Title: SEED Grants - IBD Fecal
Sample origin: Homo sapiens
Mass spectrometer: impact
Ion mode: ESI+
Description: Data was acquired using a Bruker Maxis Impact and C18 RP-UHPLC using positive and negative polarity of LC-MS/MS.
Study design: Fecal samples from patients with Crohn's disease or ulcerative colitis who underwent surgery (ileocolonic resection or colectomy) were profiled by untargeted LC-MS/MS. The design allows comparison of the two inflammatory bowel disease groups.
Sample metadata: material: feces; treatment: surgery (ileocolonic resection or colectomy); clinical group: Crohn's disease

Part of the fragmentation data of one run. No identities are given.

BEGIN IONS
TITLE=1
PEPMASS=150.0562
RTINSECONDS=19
61.0100 45
81.0068 8
82.0382 6
84.0433 10
87.0237 8
102.0534 7
108.0164 8
110.0327 100
128.0445 5
133.0295 8
135.0269 4
136.0101 43
END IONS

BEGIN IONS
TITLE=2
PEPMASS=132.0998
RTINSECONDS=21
69.0688 13
70.0635 5
86.0950 100
87.0981 12
END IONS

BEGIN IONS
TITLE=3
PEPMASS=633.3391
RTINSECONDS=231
89.0584 5
133.0851 5
630.3312 21
630.8282 14
631.3279 11
633.3384 100
END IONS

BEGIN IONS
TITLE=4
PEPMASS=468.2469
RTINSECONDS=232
156.0747 5
180.0962 3
283.1409 3
285.1560 15
286.1576 4
343.1636 18
344.1722 100
345.1733 25
468.2494 7
END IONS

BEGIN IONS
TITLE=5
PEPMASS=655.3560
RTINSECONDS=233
133.0847 5
155.0723 4
393.2088 5
652.3436 26
652.8467 17
653.3500 9
655.3497 100
END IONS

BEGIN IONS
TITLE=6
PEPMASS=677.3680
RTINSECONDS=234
133.0838 8
481.2654 5
674.3555 29
674.8602 12
675.3610 12
677.3659 100
END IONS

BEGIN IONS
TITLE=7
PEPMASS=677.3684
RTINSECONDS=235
133.0827 10
430.1963 9
674.3573 18
674.8547 25
675.3566 4
675.8589 5
677.3638 100
END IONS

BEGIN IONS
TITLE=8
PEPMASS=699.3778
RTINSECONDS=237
133.0843 9
644.0140 4
696.3667 22
696.8677 17
697.3748 8
699.3760 100
END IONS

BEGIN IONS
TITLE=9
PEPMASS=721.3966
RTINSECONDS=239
133.0845 10
177.1082 6
472.2045 28
473.2139 12
718.3838 28
718.8798 19
719.3793 12
719.8871 5
721.3895 100
END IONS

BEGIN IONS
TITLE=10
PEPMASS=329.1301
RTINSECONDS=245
106.0625 3
109.0089 12
118.0628 7
119.0470 7
119.0702 13
120.0782 15
136.0192 5
147.0875 4
150.0347 59
151.0409 7
162.1124 6
163.0733 3
213.0604 5
272.0708 4
286.0881 84
287.0902 12
327.1154 5
329.1305 100
END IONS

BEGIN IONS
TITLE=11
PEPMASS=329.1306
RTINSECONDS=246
106.0627 6
109.0084 19
117.0560 7
118.0629 8
119.0468 10
119.0708 15
120.0785 22
136.0190 6
147.0897 6
150.0352 78
151.0392 8
161.0581 5
213.0596 5
272.0742 5
286.0880 100
287.0915 13
327.1147 5
329.1302 90
END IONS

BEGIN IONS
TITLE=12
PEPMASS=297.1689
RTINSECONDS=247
110.0571 18
124.0732 26
125.0815 14
126.0887 14
136.0712 24
164.0688 11
180.1012 11
211.1212 50
212.1288 14
224.1265 11
225.1409 15
226.1387 11
269.1279 15
270.1359 14
271.1417 25
283.1427 21
285.1579 100
286.1626 17
END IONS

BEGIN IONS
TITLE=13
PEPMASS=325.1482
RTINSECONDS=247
109.0088 24
117.0517 5
118.0626 10
119.0697 14
120.0787 22
124.0727 6
147.0852 6
150.0349 70
161.0574 8
164.0479 6
199.0454 6
209.0709 5
286.0878 100
END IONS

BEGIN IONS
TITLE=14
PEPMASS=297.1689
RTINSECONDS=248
83.0830 16
96.0762 13
110.0579 13
124.0738 26
125.0822 11
126.0882 13
136.0733 18
152.0672 10
164.0677 44
211.1214 67
212.1283 14
225.1358 24
269.1274 12
270.1367 20
271.1422 18
283.1412 16
285.1577 100
286.1630 12
END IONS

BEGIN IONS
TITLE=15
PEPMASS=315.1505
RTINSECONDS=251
122.0586 8
125.0032 9
133.0504 21
133.0998 8
134.0563 8
135.0651 21
136.0739 16
148.0708 9
152.0164 8
164.0154 16
166.0300 100
209.0717 6
210.0881 6
211.0963 8
229.0551 28
258.0929 8
272.1104 26
315.1502 52
END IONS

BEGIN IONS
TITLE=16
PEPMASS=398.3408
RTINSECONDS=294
396.3277 2
398.3415 100
END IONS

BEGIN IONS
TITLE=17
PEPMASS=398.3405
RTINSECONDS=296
398.3402 100
END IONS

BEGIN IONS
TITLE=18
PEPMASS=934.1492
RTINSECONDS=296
86.0945 28
116.0682 82
130.0818 8
136.0721 25
143.1175 13
147.1080 16
187.1416 13
192.0983 7
193.0959 10
217.0807 13
229.1527 44
237.1216 100
238.1272 21
251.1053 8
265.1177 29
314.2112 6
334.1407 7
352.1480 9
END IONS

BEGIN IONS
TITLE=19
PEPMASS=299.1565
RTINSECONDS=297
106.0644 3
109.0081 13
117.0558 4
118.0638 4
120.0772 10
136.0172 5
147.0910 3
148.0199 8
149.0291 4
150.0349 100
151.0372 8
164.0504 2
193.0751 3
213.0591 3
256.1155 16
257.1137 3
297.1400 3
299.1573 33
END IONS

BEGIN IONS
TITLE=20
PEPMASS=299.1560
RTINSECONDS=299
109.0067 20
117.0543 9
120.0784 19
132.0768 5
133.0979 9
136.0213 5
148.0196 11
150.0347 100
151.0368 7
162.1123 8
213.0565 7
256.1150 11
257.1129 5
299.1554 32
END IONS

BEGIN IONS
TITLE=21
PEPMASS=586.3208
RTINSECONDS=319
180.0456 3
181.0527 7
182.0601 5
286.1931 7
370.1472 7
384.1584 5
396.1636 4
466.2416 100
467.2426 29
468.2408 9
512.2484 38
513.2493 13
514.2475 5
558.0215 9
568.3089 30
569.3106 11
570.3036 3
586.3206 21
END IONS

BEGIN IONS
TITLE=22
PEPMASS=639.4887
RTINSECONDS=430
321.2132 10
339.2182 70
340.2231 17
345.2422 3
357.1815 3
357.2308 100
358.2338 24
375.2391 42
376.2433 12
639.4855 23
END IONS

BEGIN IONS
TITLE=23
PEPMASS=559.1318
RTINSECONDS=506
559.1323 100
559.4149 5
END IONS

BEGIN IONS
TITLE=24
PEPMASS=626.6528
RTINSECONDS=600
184.8884 4
190.8998 11
331.9491 3
351.9663 4
416.9811 3
456.9929 3
475.9851 3
540.0003 4
541.0109 13
542.0054 6
559.0252 5
622.0291 4
623.0317 100
624.0339 75
625.0392 10
END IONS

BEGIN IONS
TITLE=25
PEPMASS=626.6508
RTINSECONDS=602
190.9013 15
191.9045 5
331.9551 5
456.9909 5
476.9923 6
477.9927 4
478.9887 11
540.0073 7
541.0060 21
542.0079 6
559.0139 10
622.0418 6
623.0310 100
624.0330 78
625.0374 8
END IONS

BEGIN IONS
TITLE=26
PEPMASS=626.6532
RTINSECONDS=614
190.9009 14
329.9576 4
353.9574 4
393.9743 4
414.9782 4
455.9818 4
477.9920 6
540.0135 4
541.0109 17
542.0070 11
559.0181 9
622.0313 11
623.0330 100
624.0363 90
625.0437 7
END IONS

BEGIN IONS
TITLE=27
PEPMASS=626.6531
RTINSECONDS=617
190.9007 10
290.8263 3
331.9406 3
393.9676 3
394.9780 3
456.9877 5
476.9940 4
477.9924 4
478.9930 3
479.9977 4
541.0085 17
542.0115 5
559.0216 4
560.0212 8
622.0300 5
623.0347 100
624.0347 74
625.0428 10
END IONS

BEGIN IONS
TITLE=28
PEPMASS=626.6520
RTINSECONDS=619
125.9855 3
190.9004 12
289.9483 3
332.9532 3
413.9717 4
415.9775 4
476.9963 5
477.9922 4
478.9919 5
541.0137 14
542.0078 4
559.0141 5
622.0294 5
623.0321 100
624.0336 72
625.0214 6
END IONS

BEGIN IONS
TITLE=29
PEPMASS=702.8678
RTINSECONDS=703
90.9766 6
158.9614 36
226.9504 100
292.9616 5
294.9348 8
362.9267 15
END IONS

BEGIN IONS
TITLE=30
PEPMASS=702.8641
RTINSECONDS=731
90.9752 9
158.9615 28
226.9495 100
227.9507 6
294.9359 7
362.9266 18
430.9177 7
498.9009 3
END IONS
